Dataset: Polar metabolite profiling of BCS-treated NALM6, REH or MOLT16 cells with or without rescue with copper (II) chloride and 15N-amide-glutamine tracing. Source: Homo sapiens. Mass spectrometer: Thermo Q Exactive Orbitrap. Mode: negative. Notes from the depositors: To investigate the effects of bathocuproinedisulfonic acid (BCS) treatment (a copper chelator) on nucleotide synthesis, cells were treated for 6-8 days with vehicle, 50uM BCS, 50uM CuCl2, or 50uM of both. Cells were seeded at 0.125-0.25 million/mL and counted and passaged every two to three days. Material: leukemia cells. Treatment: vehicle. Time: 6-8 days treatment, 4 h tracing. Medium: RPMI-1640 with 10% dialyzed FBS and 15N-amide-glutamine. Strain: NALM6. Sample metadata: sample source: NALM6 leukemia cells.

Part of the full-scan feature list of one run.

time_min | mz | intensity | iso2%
9.34 | 174.964 | 1.3e7 | -
9.38 | 175.018 | 1.8e7 | -
9.38 | 175.089 | 1.1e7 | -
9.38 | 127.005 | 9.2e6 | -
9.38 | 175.049 | 3.1e6 | -
9.41 | 175.034 | 1.9e7 | -
9.43 | 359.043 | 5.0e7 | 4
9.43 | 358.047 | 1.4e7 | -
9.43 | 373.039 | 9.2e6 | -
9.43 | 375.038 | 4.0e6 | -
9.43 | 111.010 | 3.6e6 | -
9.43 | 261.073 | 3.0e6 | 1
9.43 | 175.043 | 2.8e6 | -
9.43 | 175.052 | 2.8e6 | -
9.43 | 375.003 | 2.8e6 | -
9.46 | 175.086 | 8.7e6 | -
9.51 | 74.025 | 7.8e6 | -
9.53 | 129.021 | 8.9e6 | -
9.55 | 175.033 | 3.5e7 | -
9.55 | 175.034 | 1.4e7 | -
9.55 | 128.037 | 7.5e6 | -
9.55 | 175.036 | 5.3e6 | -
9.58 | 74.025 | 5.3e7 | -
9.63 | 367.052 | 3.5e7 | 3
9.63 | 244.060 | 5.7e6 | -
9.63 | 175.019 | 4.7e6 | -
9.63 | 534.124 | 4.5e6 | 7
9.63 | 163.026 | 3.1e6 | -
9.65 | 146.047 | 1.9e8 | 1
9.65 | 74.025 | 6.8e7 | -
9.65 | 394.965 | 1.1e7 | 7
9.65 | 375.038 | 1.0e7 | 2
9.65 | 96.970 | 7.2e6 | -
9.65 | 277.057 | 5.8e6 | 4
9.65 | 305.052 | 4.3e6 | -
9.65 | 182.011 | 3.0e6 | -
9.65 | 406.009 | 3.0e6 | -
9.65 | 119.037 | 2.8e6 | -
9.65 | 374.042 | 2.8e6 | -
9.70 | 182.060 | 8.1e6 | -
9.70 | 138.021 | 3.6e6 | -
9.70 | 214.050 | 3.5e6 | -
9.82 | 74.025 | 1.8e7 | -
9.85 | 132.032 | 1.6e7 | -
9.85 | 375.038 | 8.5e6 | 3
9.85 | 394.965 | 7.0e6 | -
9.85 | 173.010 | 4.7e6 | -
9.92 | 304.061 | 2.1e7 | 4
9.92 | 75.009 | 6.2e6 | -
9.95 | 503.056 | 3.9e7 | 7
9.95 | 153.998 | 3.1e7 | 5
9.95 | 197.988 | 2.0e7 | 6
9.95 | 94.981 | 7.6e6 | -
9.95 | 435.079 | 5.9e6 | 4
9.95 | 171.008 | 5.1e6 | -
9.95 | 506.059 | 3.7e6 | -
9.97 | 394.965 | 1.1e7 | -
9.97 | 257.982 | 4.1e6 | 12
9.97 | 351.057 | 4.1e6 | -
9.97 | 111.010 | 3.2e6 | -
10.02 | 394.965 | 2.7e7 | 7
10.02 | 257.982 | 1.8e7 | 11
10.02 | 351.057 | 8.7e6 | -
10.02 | 306.986 | 3.6e6 | 9
10.02 | 175.018 | 3.5e6 | -
10.02 | 175.020 | 3.1e6 | -
10.04 | 89.025 | 2.7e6 | -
10.07 | 164.058 | 5.9e6 | -
10.09 | 87.009 | 1.3e7 | -
10.09 | 99.009 | 3.7e6 | -
10.14 | 175.026 | 2.8e8 | -
10.17 | 385.063 | 1.1e7 | -
10.17 | 394.965 | 1.1e7 | 2
10.17 | 257.982 | 8.3e6 | 11
10.17 | 85.030 | 3.2e6 | -
10.19 | 607.073 | 6.0e6 | 13
10.19 | 117.021 | 4.9e6 | -
10.19 | 606.076 | 4.0e6 | -
10.29 | 419.069 | 3.0e7 | -
10.31 | 165.042 | 1.7e7 | 1
10.31 | 367.052 | 1.5e7 | 4
10.31 | 385.063 | 1.5e7 | 5
10.31 | 394.965 | 1.1e7 | 10
10.31 | 257.982 | 7.9e6 | 11
10.34 | 191.021 | 1.9e8 | 1
10.34 | 147.031 | 1.7e8 | 1
10.34 | 129.021 | 1.4e8 | 1
10.34 | 209.031 | 6.5e7 | 2
10.34 | 409.044 | 4.2e7 | 3
10.34 | 401.058 | 3.5e7 | -
10.34 | 427.054 | 2.7e7 | 4
10.34 | 111.010 | 2.6e7 | -
10.34 | 383.048 | 2.1e7 | -
10.34 | 391.033 | 1.8e7 | 3
10.34 | 101.025 | 1.5e7 | -
10.34 | 99.009 | 1.4e7 | -
10.34 | 408.047 | 9.6e6 | -
10.34 | 85.030 | 8.4e6 | -
10.34 | 277.944 | 7.1e6 | -
10.34 | 426.058 | 7.0e6 | -
10.34 | 83.014 | 5.1e6 | -
10.34 | 117.021 | 4.7e6 | -
10.34 | 390.037 | 4.6e6 | -
10.34 | 71.014 | 3.1e6 | -
10.39 | 175.026 | 7.1e8 | 1
10.39 | 394.965 | 1.6e8 | 8
10.39 | 257.982 | 3.3e7 | 15
10.39 | 145.016 | 2.7e7 | -
10.39 | 306.986 | 2.4e7 | 9
10.39 | 367.052 | 1.7e7 | 3
10.39 | 115.005 | 1.5e7 | -
10.39 | 385.063 | 1.1e7 | -
10.39 | 364.991 | 7.1e6 | -
10.39 | 351.057 | 4.5e6 | -
10.39 | 503.055 | 2.8e6 | 9
10.43 | 391.033 | 1.6e7 | 2
10.43 | 99.009 | 1.1e7 | -
10.43 | 75.009 | 1.1e7 | -
10.43 | 407.028 | 7.9e6 | -
10.43 | 277.944 | 3.6e6 | -
10.43 | 390.037 | 3.5e6 | -
10.43 | 426.955 | 2.9e6 | -
10.45 | 394.966 | 1.7e7 | 8
10.48 | 425.039 | 1.0e7 | -
10.48 | 407.028 | 9.2e6 | -
10.48 | 105.020 | 8.3e6 | -
10.55 | 394.966 | 8.6e6 | 8
10.56 | 207.016 | 2.8e7 | -
10.56 | 163.026 | 2.7e7 | -
10.56 | 423.023 | 8.2e6 | -
10.56 | 415.037 | 3.6e6 | -
10.56 | 245.972 | 3.4e6 | 4
10.63 | 87.009 | 6.2e6 | -
10.63 | 94.981 | 6.0e6 | -
10.66 | 394.965 | 1.2e7 | 8
10.66 | 105.020 | 6.1e6 | -
10.66 | 257.982 | 3.6e6 | 15
10.73 | 105.020 | 9.8e6 | -
10.78 | 179.057 | 1.0e7 | 2
10.78 | 111.010 | 5.6e6 | -
10.78 | 101.025 | 4.6e6 | -
10.83 | 394.965 | 9.7e7 | 8
10.83 | 133.016 | 6.3e7 | 1
10.83 | 257.982 | 2.6e7 | 19
10.83 | 153.998 | 2.5e7 | 5
10.83 | 306.986 | 2.1e7 | 8
10.83 | 319.012 | 1.0e7 | 3
10.83 | 115.005 | 8.6e6 | -
10.83 | 275.022 | 8.1e6 | 2
10.83 | 349.023 | 7.6e6 | 2
10.83 | 393.013 | 7.3e6 | 3
10.83 | 377.017 | 7.1e6 | 2
10.83 | 363.002 | 6.2e6 | 3
10.83 | 245.972 | 5.5e6 | -
10.83 | 333.028 | 5.2e6 | 3
10.83 | 351.038 | 4.9e6 | -
10.83 | 174.018 | 3.9e6 | -
10.83 | 73.017 | 3.6e6 | -
10.83 | 302.052 | 2.8e6 | -
10.83 | 169.993 | 2.8e6 | -
10.83 | 138.021 | 2.7e6 | -
10.83 | 318.016 | 2.7e6 | -
10.86 | 105.020 | 1.2e7 | -
10.86 | 87.009 | 3.5e6 | -
10.88 | 175.026 | 3.3e7 | -
10.88 | 394.966 | 2.7e7 | 8
10.88 | 257.982 | 1.1e7 | 14
10.88 | 306.986 | 4.4e6 | -
10.93 | 111.010 | 4.4e6 | -
10.93 | 101.025 | 2.7e6 | -
10.98 | 394.966 | 1.7e7 | 8
10.98 | 245.972 | 9.1e6 | -
10.98 | 330.048 | 5.6e6 | -
10.98 | 257.982 | 5.7e6 | 15
11.01 | 73.017 | 5.8e6 | -
11.06 | 207.016 | 4.5e7 | -
11.08 | 423.023 | 2.9e7 | -
11.08 | 507.983 | 3.2e6 | -
11.12 | 394.966 | 5.3e6 | 8
11.18 | 207.016 | 6.3e7 | 1
11.18 | 94.981 | 7.9e6 | -
11.18 | 163.026 | 4.6e6 | -
11.18 | 75.009 | 3.4e6 | -
11.18 | 415.037 | 2.9e6 | 3
11.25 | 105.020 | 4.4e6 | -
11.25 | 129.021 | 4.1e6 | -
11.28 | 135.031 | 1.2e8 | 1
11.30 | 423.023 | 1.2e8 | 3
11.30 | 422.027 | 2.9e7 | -
11.30 | 153.998 | 1.1e7 | 5
11.30 | 394.966 | 9.0e6 | 7
11.30 | 505.989 | 3.7e6 | 96
11.30 | 393.013 | 2.8e6 | 2
11.35 | 257.982 | 2.8e6 | 15
11.35 | 423.023 | 4.5e7 | 3
11.35 | 422.027 | 1.1e7 | -
11.43 | 175.026 | 6.0e7 | 1
11.43 | 394.965 | 5.1e7 | 8
11.43 | 257.982 | 1.9e7 | 16
11.43 | 306.986 | 7.8e6 | 9
11.43 | 145.016 | 6.2e6 | -
11.53 | 175.026 | 1.4e7 | -
11.53 | 257.982 | 4.4e6 | 13
11.55 | 394.966 | 8.1e6 | 9
11.56 | 423.024 | 4.5e7 | 3
11.56 | 422.028 | 1.1e7 | -
11.56 | 335.007 | 1.0e7 | 3
11.58 | 153.998 | 1.1e7 | -
11.58 | 136.035 | 4.0e6 | -
11.66 | 135.032 | 6.7e7 | -
11.66 | 119.000 | 1.2e7 | -
11.66 | 94.981 | 5.9e6 | -
11.76 | 394.966 | 3.4e7 | 10
11.76 | 425.039 | 4.8e6 | -
11.76 | 257.982 | 4.5e6 | 18
11.76 | 306.986 | 3.9e6 | 8
11.81 | 165.042 | 5.4e7 | 1
11.83 | 427.054 | 5.9e6 | 4
11.83 | 394.966 | 4.1e6 | 8
11.84 | 209.031 | 2.7e7 | 2
11.94 | 307.012 | 1.3e7 | 2
11.94 | 220.940 | 6.5e6 | 3
11.94 | 306.016 | 3.1e6 | -
11.94 | 148.956 | 3.1e6 | -
12.02 | 394.965 | 2.5e7 | 8
12.02 | 175.026 | 2.1e7 | 1
12.02 | 257.982 | 1.2e7 | 16
12.02 | 306.986 | 5.1e6 | 7
12.04 | 94.981 | 6.2e6 | -
12.04 | 145.016 | 3.3e6 | -
12.04 | 129.021 | 2.8e6 | -
12.07 | 88.988 | 4.5e7 | -
12.07 | 394.965 | 2.0e7 | 8
12.07 | 257.982 | 6.2e6 | -
12.07 | 306.986 | 3.1e6 | -
12.09 | 205.000 | 8.9e6 | 2
12.12 | 96.960 | 3.2e6 | -
12.14 | 88.988 | 1.8e7 | -
12.22 | 483.959 | 1.1e7 | 4
12.22 | 482.962 | 3.4e6 | -
12.24 | 94.981 | 6.2e6 | -
12.31 | 394.966 | 1.2e7 | 8
12.32 | 154.016 | 6.3e6 | 1
12.35 | 191.021 | 2.3e7 | 1
12.37 | 338.989 | 3.2e6 | 2
12.40 | 394.966 | 1.9e7 | 9
12.40 | 306.986 | 3.0e6 | 9
12.45 | 94.981 | 7.4e6 | -
12.45 | 207.016 | 5.6e6 | 1
12.60 | 124.000 | 3.8e6 | -
12.65 | 175.026 | 7.7e6 | -
12.70 | 94.981 | 6.4e6 | -
12.70 | 122.993 | 4.2e6 | 27
12.72 | 153.998 | 7.8e7 | 4
12.72 | 110.993 | 3.4e6 | -
12.75 | 124.000 | 1.3e7 | 5
12.75 | 152.991 | 1.1e7 | 5
12.77 | 197.988 | 3.0e8 | 5
12.77 | 106.997 | 5.8e6 | 8
12.79 | 394.966 | 6.3e6 | 8
12.82 | 213.983 | 2.7e6 | -
13.07 | 394.966 | 2.5e7 | 9
13.07 | 257.982 | 3.4e6 | 18
13.07 | 306.986 | 2.7e6 | 8
13.08 | 116.985 | 2.6e7 | 1
13.25 | 361.042 | 2.7e6 | 3
13.38 | 189.005 | 7.6e6 | 1
13.46 | 94.981 | 5.7e6 | -
13.50 | 347.026 | 4.2e6 | 3
13.54 | 198.005 | 3.1e6 | -
13.66 | 394.965 | 2.7e7 | 8
13.66 | 257.982 | 3.7e6 | 18
13.66 | 306.986 | 3.3e6 | 9
13.74 | 127.005 | 3.5e6 | -
13.94 | 94.981 | 5.8e6 | -
13.96 | 320.063 | 2.9e7 | 2
13.96 | 302.052 | 1.3e7 | 2
13.97 | 240.052 | 2.7e6 | 1
13.99 | 342.045 | 2.7e6 | -
14.07 | 289.021 | 5.1e6 | -
14.43 | 94.981 | 5.8e6 | -
14.50 | 394.966 | 1.1e8 | 11
14.50 | 257.982 | 1.7e7 | 18
14.50 | 306.986 | 1.3e7 | 9
14.50 | 364.992 | 5.6e6 | -
14.50 | 175.026 | 1.3e7 | 1
14.50 | 153.998 | 4.2e6 | 5
14.50 | 145.016 | 2.7e6 | -
14.60 | 394.966 | 1.9e7 | 8
14.60 | 173.106 | 5.8e6 | -
14.68 | 94.981 | 5.7e6 | -
14.70 | 394.966 | 1.3e7 | 8
14.85 | 94.981 | 5.4e6 | -
14.92 | 394.966 | 9.9e6 | 8
15.01 | 94.981 | 5.2e6 | -
15.03 | 394.966 | 1.7e7 | 8
15.08 | 94.981 | 5.3e6 | -
15.21 | 94.981 | 5.2e6 | -
15.29 | 394.966 | 1.3e7 | 8
15.52 | 394.966 | 5.5e6 | 8
15.52 | 94.981 | 5.2e6 | -
15.60 | 94.981 | 5.0e6 | -
15.80 | 394.966 | 1.5e7 | 8
15.81 | 94.981 | 5.4e6 | -
15.86 | 394.966 | 1.5e7 | 8
15.86 | 410.961 | 1.1e7 | 8
16.01 | 394.966 | 8.2e6 | 8
16.04 | 94.981 | 5.3e6 | -
16.19 | 94.981 | 5.0e6 | -
16.30 | 394.965 | 3.8e7 | 8
16.30 | 257.982 | 5.2e6 | 18
16.30 | 306.986 | 4.7e6 | 9
16.30 | 153.998 | 3.4e6 | -
16.35 | 94.981 | 5.1e6 | -
16.37 | 394.966 | 1.1e7 | 8
16.48 | 394.966 | 6.1e6 | -
16.53 | 94.981 | 5.2e6 | -
16.61 | 394.965 | 3.5e7 | 8
16.61 | 306.986 | 4.9e6 | 9
16.61 | 257.982 | 3.5e6 | 22
16.61 | 153.998 | 3.4e6 | 4
16.66 | 394.966 | 2.0e7 | 9
16.74 | 94.981 | 4.5e6 | -
16.79 | 394.966 | 1.0e7 | 8
16.79 | 94.981 | 5.1e6 | -
16.94 | 94.981 | 4.9e6 | -
17.07 | 94.981 | 4.9e6 | -
17.30 | 94.981 | 4.8e6 | -
17.41 | 94.981 | 4.8e6 | -
17.54 | 94.981 | 4.7e6 | -
17.64 | 94.981 | 4.8e6 | -
17.74 | 94.981 | 4.6e6 | -
17.76 | 394.966 | 3.0e6 | 8
17.87 | 94.981 | 4.9e6 | -
18.03 | 94.981 | 4.7e6 | -
18.16 | 94.981 | 4.7e6 | -
18.34 | 94.981 | 4.5e6 | -
18.44 | 94.981 | 4.5e6 | -
18.52 | 94.981 | 4.4e6 | -
18.73 | 100.986 | 6.1e6 | -
18.78 | 94.981 | 5.1e6 | -
19.02 | 269.959 | 3.6e6 | -
19.04 | 367.883 | 3.4e7 | -
19.04 | 295.907 | 3.4e6 | -
19.07 | 228.932 | 1.5e8 | -
19.07 | 162.961 | 1.5e8 | 1
19.07 | 400.868 | 1.1e8 | -
19.07 | 334.897 | 1.0e8 | -
19.07 | 122.969 | 5.5e7 | -
19.07 | 268.925 | 4.1e7 | -
19.07 | 612.797 | 2.5e7 | 3
19.07 | 100.986 | 2.1e7 | -
19.07 | 930.691 | 8.7e6 | -
19.07 | 685.776 | 5.9e6 | -
19.07 | 579.812 | 5.0e6 | -
19.07 | 771.744 | 4.9e6 | -
19.07 | 314.901 | 4.8e6 | -
19.07 | 791.740 | 3.9e6 | -
19.07 | 312.915 | 3.6e6 | -
19.07 | 140.980 | 3.6e6 | -
19.07 | 348.388 | 3.4e6 | -
19.07 | 401.370 | 3.3e6 | -
19.07 | 80.012 | 3.1e6 | -
19.07 | 844.722 | 3.0e6 | -
19.09 | 294.904 | 9.2e7 | -
19.09 | 506.833 | 2.6e7 | -
19.09 | 440.861 | 4.3e7 | -
19.09 | 347.886 | 3.9e7 | -
19.09 | 824.726 | 1.7e7 | -
19.09 | 546.826 | 1.5e7 | -
19.09 | 718.762 | 1.0e7 | -
19.09 | 632.794 | 6.5e6 | -
19.09 | 738.758 | 5.1e6 | -
19.09 | 145.985 | 4.3e6 | -
19.09 | 652.790 | 2.8e6 | -
19.11 | 665.780 | 7.1e6 | -
19.11 | 188.940 | 6.3e7 | -
19.11 | 559.815 | 7.6e6 | -
19.11 | 401.871 | 5.6e6 | -
19.11 | 335.900 | 4.0e6 | -
19.11 | 202.954 | 3.9e6 | -
19.11 | 184.969 | 3.7e6 | -
19.11 | 368.384 | 3.3e6 | -
19.11 | 453.851 | 3.3e6 | -
19.14 | 166.959 | 2.1e7 | 2
19.16 | 206.951 | 3.8e6 | -
19.16 | 96.988 | 2.7e6 | -
19.21 | 144.977 | 4.0e6 | -
19.48 | 94.981 | 4.9e6 | -
19.67 | 310.878 | 3.1e6 | 7
19.68 | 244.906 | 5.0e6 | 7
19.70 | 204.914 | 7.2e6 | 7
19.70 | 178.935 | 3.4e6 | -
19.85 | 72.970 | 2.9e6 | -
